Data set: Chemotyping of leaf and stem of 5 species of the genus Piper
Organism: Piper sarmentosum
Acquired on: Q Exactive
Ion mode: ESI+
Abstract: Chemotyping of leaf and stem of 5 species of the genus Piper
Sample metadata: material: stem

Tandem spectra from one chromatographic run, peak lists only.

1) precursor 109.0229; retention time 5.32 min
86.0070/100
77.0018/12
74.9983/8
95.0122/7
98.0142/5
89.0027/4

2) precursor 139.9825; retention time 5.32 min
116.9665/100
139.9823/78
80.9457/15
98.9561/6

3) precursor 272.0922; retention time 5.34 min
272.0918/100
158.9615/27
128.9510/11
176.9722/10
257.0684/4
146.9616/4
248.8999/3
114.9718/2
192.9108/2
135.9457/2
266.9108/2
84.9602/1
220.9058/1
230.9096/1

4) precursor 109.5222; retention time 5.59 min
87.0047/100
77.9995/17
96.0099/8

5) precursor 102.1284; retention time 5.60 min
102.1283/100
56.9656/82
79.0186/74
88.0238/36
70.0133/18
74.0972/11
61.0405/5

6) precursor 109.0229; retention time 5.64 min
86.0070/100
77.0018/14
95.0123/9
74.9983/9
98.0143/5
79.0185/5
89.0026/4

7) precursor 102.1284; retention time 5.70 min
102.1283/100
56.9656/89
79.0186/84
88.0238/42
70.0133/19
74.0972/11
61.0404/4
58.0659/4

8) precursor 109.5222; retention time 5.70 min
87.0047/100
77.9994/15
96.0099/8

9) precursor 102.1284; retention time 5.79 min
102.1283/100
56.9656/65
79.0186/63
88.0238/29
70.0133/14
74.0972/11
61.0404/4
58.0659/3

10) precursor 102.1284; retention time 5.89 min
102.1283/100
56.9656/81
79.0186/76
88.0238/38
70.0133/19
74.0972/11
61.0405/5
58.0660/3

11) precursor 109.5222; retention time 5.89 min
87.0047/100
77.9995/16
96.0099/8

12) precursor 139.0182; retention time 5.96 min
56.9656/100
115.9705/22
97.9920/12
121.0400/10
113.9641/7
116.0025/5
111.0923/4

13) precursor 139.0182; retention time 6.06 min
56.9656/100
115.9705/24
97.9919/13
121.0402/9
113.9644/5
116.0024/4

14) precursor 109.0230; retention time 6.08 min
86.0070/100
77.0018/12
95.0123/10
74.9983/10
88.0048/4

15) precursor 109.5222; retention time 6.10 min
87.0047/100
77.9995/15
96.0099/8

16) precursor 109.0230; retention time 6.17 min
86.0070/100
77.0018/13
95.0123/11
74.9984/8
98.0143/5
88.0050/4

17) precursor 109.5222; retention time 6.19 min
87.0047/100
77.9994/16
96.0099/8

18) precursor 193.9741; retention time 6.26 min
59.0500/100
170.9735/88
60.0533/50
135.0443/30
101.0603/29
142.9786/27
130.0173/20
108.9615/19
141.9708/19
170.9590/19
111.9690/17
152.9487/16
58.0660/10
118.0949/9

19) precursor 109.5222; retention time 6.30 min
87.0047/100
77.9994/15
96.0099/8

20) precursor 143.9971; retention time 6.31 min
84.9604/100
79.0186/29
102.9708/17
88.0238/13
72.0815/7
70.0133/7
98.0606/6
120.9813/5
56.9656/4

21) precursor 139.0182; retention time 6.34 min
56.9656/100
115.9704/22
97.9919/13
121.0399/10
113.9639/5
116.0023/5

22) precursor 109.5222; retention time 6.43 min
87.0047/100
77.9995/16
96.0099/7

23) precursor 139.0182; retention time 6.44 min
56.9656/100
115.9705/20
97.9920/14
121.0401/11
113.9641/6
116.0025/5

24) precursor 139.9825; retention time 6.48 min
116.9665/100
139.9824/82
80.9458/15
98.9562/6

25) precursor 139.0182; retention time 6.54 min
56.9656/100
115.9704/19
121.0401/12
97.9919/11
113.9640/7
116.0024/5

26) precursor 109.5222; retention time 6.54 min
87.0047/100
77.9994/16
96.0099/8

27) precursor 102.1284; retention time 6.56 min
102.1283/100
79.0186/86
56.9656/82
88.0238/36
70.0133/19
74.0972/11
61.0405/6

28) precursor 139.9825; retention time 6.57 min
116.9665/100
139.9824/78
80.9458/14
98.9562/6

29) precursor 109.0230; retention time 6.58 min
86.0070/100
77.0018/14
95.0122/9
74.9983/8
98.0143/4

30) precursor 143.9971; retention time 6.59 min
84.9604/100
79.0186/39
88.0238/17
102.9708/17
70.0133/9
72.0815/8
98.0607/7
120.9814/5
56.9656/5
91.0284/4
80.0166/4

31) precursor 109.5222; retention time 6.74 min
87.0047/100
77.9995/15
96.0099/8

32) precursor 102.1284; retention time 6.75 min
102.1283/100
56.9656/93
79.0186/81
88.0238/44
70.0133/17
74.0972/11
61.0404/7

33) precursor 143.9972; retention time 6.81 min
84.9604/100
79.0186/47
88.0238/20
102.9709/18
70.0133/11
72.0816/8
91.0285/7
98.0607/6
80.0165/5
120.9812/4
56.9656/4

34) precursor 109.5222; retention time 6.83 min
87.0047/100
77.9994/16
96.0099/7

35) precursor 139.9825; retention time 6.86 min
116.9665/100
139.9824/84
80.9457/16
98.9562/5
98.9848/4

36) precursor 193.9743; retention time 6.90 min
170.9735/100
59.0500/58
135.0443/39
170.9586/32
101.0604/31
141.9706/30
60.0533/28
108.9617/21
130.0171/20
152.9481/19
142.9786/19
58.0659/14
111.9688/13
129.9796/6

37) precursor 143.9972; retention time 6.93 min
84.9603/100
79.0186/39
102.9708/17
88.0238/16
70.0133/9
72.0815/7
98.0607/6
56.9656/5
120.9813/4
91.0282/4

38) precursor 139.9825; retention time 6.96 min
116.9665/100
139.9824/83
80.9458/13
98.9562/7

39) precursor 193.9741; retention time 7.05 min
170.9733/100
59.0499/43
135.0443/31
101.0602/29
141.9710/26
142.9787/26
130.0171/23
60.0534/23
170.9586/22
152.9479/19
108.9615/18
111.9688/17
129.9790/12
58.0660/12

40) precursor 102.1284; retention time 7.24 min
56.9656/100
102.1283/97
79.0186/89
88.0238/46
70.0133/20
74.0972/11
61.0405/7

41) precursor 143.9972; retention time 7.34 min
84.9604/100
79.0186/57
88.0238/24
102.9709/16
70.0134/13
72.0815/8
80.0166/7
98.0607/7
91.0285/7
56.9656/6
120.9812/5

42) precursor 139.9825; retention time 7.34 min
116.9665/100
139.9824/75
80.9457/14
98.9560/6
74.0972/5

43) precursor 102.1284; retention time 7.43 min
56.9656/100
79.0186/88
102.1283/84
88.0238/44
70.0133/19
74.0972/9
61.0404/7

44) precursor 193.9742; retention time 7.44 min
170.9728/100
59.0500/40
135.0444/38
101.0604/28
108.9616/25
142.9785/25
130.0171/24
141.9704/23
170.9589/21
152.9486/19
60.0533/18
111.9689/14
58.0660/13
129.9793/13

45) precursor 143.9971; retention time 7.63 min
84.9603/100
79.0185/44
88.0238/18
102.9708/18
70.0133/9
98.0606/6
72.0815/6
91.0284/5
56.9656/5
120.9810/5
80.0166/4

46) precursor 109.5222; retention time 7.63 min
87.0046/100
77.9994/14
96.0099/7

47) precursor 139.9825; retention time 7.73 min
116.9664/100
139.9823/79
80.9457/14
98.9561/8

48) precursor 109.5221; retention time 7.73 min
87.0046/100
77.9994/15
96.0098/8

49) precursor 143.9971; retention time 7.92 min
84.9603/100
79.0185/47
88.0237/19
102.9708/15
70.0133/9
98.0607/7
56.9656/6
91.0285/6
80.0165/6
72.0815/5
120.9812/4

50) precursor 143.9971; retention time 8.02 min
84.9604/100
79.0186/56
88.0238/23
102.9708/17
70.0133/12
91.0285/8
80.0165/7
98.0606/7
72.0815/7
56.9656/6
120.9812/5

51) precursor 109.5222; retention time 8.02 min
87.0047/100
77.9994/15
96.0099/8

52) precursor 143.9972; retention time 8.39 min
84.9604/100
79.0186/56
88.0238/26
102.9708/15
70.0133/11
98.0605/7
56.9656/6
91.0286/6
80.0166/6
72.0815/5
120.9814/4

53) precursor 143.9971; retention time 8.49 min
84.9604/100
79.0186/52
88.0238/21
102.9708/15
70.0132/11
91.0284/7
80.0165/6
98.0606/6
56.9656/5
72.0815/5
120.9813/4

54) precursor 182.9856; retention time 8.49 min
84.9603/100
143.9970/36
125.9865/28
117.9801/20
102.9707/15
161.9697/9
114.9567/7
114.0917/6
116.9723/6
115.9643/5
162.0075/5

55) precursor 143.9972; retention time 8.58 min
84.9604/100
79.0186/52
88.0238/27
102.9708/16
70.0133/8
98.0607/8
56.9657/6
80.0165/6
72.0815/5
120.9814/5
91.0286/5
89.0218/4

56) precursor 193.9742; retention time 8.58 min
170.9729/100
135.0446/31
59.0500/30
130.0170/27
152.9476/25
108.9613/23
141.9701/22
170.9588/22
142.9785/22
101.0603/15
58.0660/13
111.9691/11
60.0533/7
148.0281/6

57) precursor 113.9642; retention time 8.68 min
71.0298/100
91.0016/20
72.9379/12
80.0350/12
90.9481/9
62.0246/7
86.0608/6
72.0815/5
96.0815/4
79.0548/4

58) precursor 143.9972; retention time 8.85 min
84.9604/100
79.0186/80
88.0238/32
102.9708/17
70.0133/13
91.0285/11
80.0166/10
98.0606/9
56.9656/8
72.0815/5
120.9812/4

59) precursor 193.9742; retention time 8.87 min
170.9735/100
59.0500/28
135.0445/27
152.9476/27
170.9588/27
130.0170/26
142.9783/25
108.9616/24
141.9709/22
101.0605/21
111.9687/17
129.9789/10
60.0533/7
58.0659/7

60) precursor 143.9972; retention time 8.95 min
84.9604/100
79.0186/68
88.0238/27
102.9708/16
70.0133/14
80.0166/10
91.0284/8
98.0606/8
56.9656/7
72.0814/5
120.9812/4

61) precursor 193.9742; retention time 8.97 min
170.9735/100
135.0444/44
170.9587/32
108.9618/30
59.0500/29
130.0170/27
141.9708/25
142.9781/24
152.9483/20
111.9688/20
60.0533/14
58.0659/13
101.0604/13
129.9791/6

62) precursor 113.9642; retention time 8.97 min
71.0298/100
91.0017/25
80.0350/17
72.9379/13
90.9484/8
62.0246/7
86.0607/7
96.0813/5
79.0550/5

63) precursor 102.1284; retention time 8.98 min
56.9656/100
79.0186/91
102.1283/89
88.0238/41
70.0133/19
61.0405/12
74.0972/9

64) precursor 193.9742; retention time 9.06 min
170.9736/100
135.0443/41
59.0500/30
130.0172/30
170.9588/29
141.9706/27
142.9781/27
152.9477/23
108.9619/20
60.0534/14
58.0660/13
101.0602/12
111.9688/6
129.9793/5

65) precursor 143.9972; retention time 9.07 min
84.9603/100
79.0185/66
88.0238/32
102.9708/16
70.0133/14
91.0285/9
80.0165/8
56.9656/7
98.0605/7
72.0815/5
120.9811/5
89.0218/4

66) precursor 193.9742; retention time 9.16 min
170.9735/100
135.0445/40
108.9614/30
141.9705/28
170.9586/25
142.9786/25
59.0499/24
152.9470/23
130.0170/21
101.0602/19
111.9687/13
58.0661/13
60.0532/11
87.0448/5

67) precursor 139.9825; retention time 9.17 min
116.9665/100
139.9823/83
80.9457/13
98.9561/7
74.0972/7
56.9656/4

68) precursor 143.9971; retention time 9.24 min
84.9603/100
79.0186/67
88.0238/29
102.9708/16
70.0133/15
80.0165/10
91.0285/9
98.0606/7
56.9656/7
72.0815/5
120.9813/4

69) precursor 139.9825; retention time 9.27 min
116.9664/100
139.9823/85
80.9457/14
74.0972/7
98.9561/6
56.9656/5
98.9848/5

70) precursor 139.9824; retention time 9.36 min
116.9664/100
139.9823/87
80.9457/17
74.0972/7
98.9563/6
56.9656/6
98.9848/4

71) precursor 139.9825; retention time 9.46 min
116.9664/100
139.9823/80
80.9458/13
98.9561/7
74.0972/7
56.9657/5

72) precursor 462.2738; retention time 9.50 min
147.0474/100
409.2258/39
191.0738/28
145.0682/25
95.0165/24
77.0060/14
189.0945/12
235.0996/7
165.0581/6
121.0319/5

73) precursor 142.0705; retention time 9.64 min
57.0707/100
55.0551/29
119.0545/24
119.0019/14
113.9640/12
56.9656/10
116.9665/10
101.0967/9
118.9628/9
83.0864/9
137.0121/8
91.0235/7
128.0597/6
110.0492/5

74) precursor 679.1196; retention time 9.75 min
513.0707/100
387.0393/87
531.0822/58
417.0497/33
543.0804/32
411.0392/22
369.0293/21
405.0506/18
651.1224/16
471.0635/13
633.1100/13
345.0276/13
573.0906/12
435.0579/8

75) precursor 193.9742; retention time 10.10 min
170.9734/100
135.0441/44
108.9617/38
59.0499/35
130.0172/29
142.9786/27
141.9707/25
170.9589/24
58.0659/20
101.0604/20
152.9485/18
111.9687/15
129.9795/7
60.0533/7

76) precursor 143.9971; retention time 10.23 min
79.0186/100
84.9604/98
88.0238/41
70.0133/24
102.9708/18
91.0287/11
80.0165/11
98.0607/9
56.9656/9
89.0217/6
72.0816/6
120.9812/4
100.0338/4

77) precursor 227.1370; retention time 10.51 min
227.1369/100
124.0736/41
163.0027/13
144.9923/5
113.9641/4
90.9772/4
100.1126/3
131.9747/3
84.9603/3

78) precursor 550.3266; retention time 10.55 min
147.0474/100
191.0737/28
497.2783/27
95.0165/27
145.0682/22
77.0061/14
235.1000/11
189.0946/10
550.3255/8
165.0580/6
121.0320/5

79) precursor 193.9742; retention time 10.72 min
170.9733/100
135.0443/40
108.9616/37
170.9585/30
141.9708/29
59.0501/27
152.9485/26
130.0169/22
142.9783/22
58.0660/17
111.9687/13
60.0533/13
101.0604/7
107.9603/7

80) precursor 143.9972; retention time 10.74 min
79.0186/100
84.9604/88
88.0238/41
70.0133/19
91.0285/14
102.9708/14
80.0165/12
56.9656/10
98.0606/8
89.0217/6
100.0338/5
72.0815/5

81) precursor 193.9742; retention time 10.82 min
170.9734/100
135.0442/52
170.9585/42
59.0500/40
108.9615/37
130.0169/29
142.9785/28
152.9475/26
101.0603/21
141.9707/20
111.9686/19
58.0660/15
60.0533/9
129.9793/7

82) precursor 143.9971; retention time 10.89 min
79.0186/100
84.9604/84
88.0238/41
70.0133/19
102.9707/14
91.0285/13
80.0165/12
56.9656/8
98.0606/7
89.0218/5
72.0815/4

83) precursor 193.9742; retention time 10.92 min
170.9734/100
170.9587/46
135.0445/43
108.9614/41
59.0500/39
152.9483/37
130.0168/36
142.9786/27
141.9707/23
101.0601/16
58.0659/16
111.9688/16
107.9601/8
60.0533/8

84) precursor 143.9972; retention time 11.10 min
84.9604/100
79.0186/60
88.0238/26
102.9708/18
70.0133/13
91.0284/9
56.9656/8
80.0165/7
98.0606/7
120.9811/5

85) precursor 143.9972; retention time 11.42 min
79.0186/100
84.9604/84
88.0238/43
70.0133/25
91.0285/16
80.0165/13
102.9709/12
56.9656/9
98.0606/8
100.0336/6
89.0218/6
72.0815/5
120.9812/4

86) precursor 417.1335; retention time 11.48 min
193.0863/100
161.0599/79
133.0650/11

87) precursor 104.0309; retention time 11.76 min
58.0660/100
87.0447/32
60.9585/23
86.0607/19
81.0150/17
90.0201/9
62.0609/6
69.0344/5
60.0816/5

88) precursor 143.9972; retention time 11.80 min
79.0186/100
84.9604/85
88.0238/38
70.0133/18
91.0285/15
102.9708/13
80.0165/12
56.9656/9
98.0606/8
100.0336/6
89.0218/6
72.0815/5

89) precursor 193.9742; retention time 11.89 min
170.9736/100
135.0442/47
59.0499/45
130.0169/42
170.9590/41
108.9614/36
152.9472/34
142.9781/28
141.9702/26
101.0602/20
58.0661/14
111.9688/9
148.0277/9
60.0534/7

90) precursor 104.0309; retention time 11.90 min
58.0660/100
87.0447/29
60.9585/21
81.0150/18
86.0608/14
90.0201/11
62.0608/6
69.0342/6
61.0405/5
60.0816/5
73.0655/5

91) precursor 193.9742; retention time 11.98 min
170.9735/100
135.0443/50
130.0169/47
59.0500/46
170.9586/43
108.9615/36
141.9705/28
152.9482/26
101.0602/24
111.9684/19
142.9785/19
58.0659/17
60.0532/8
107.9605/6
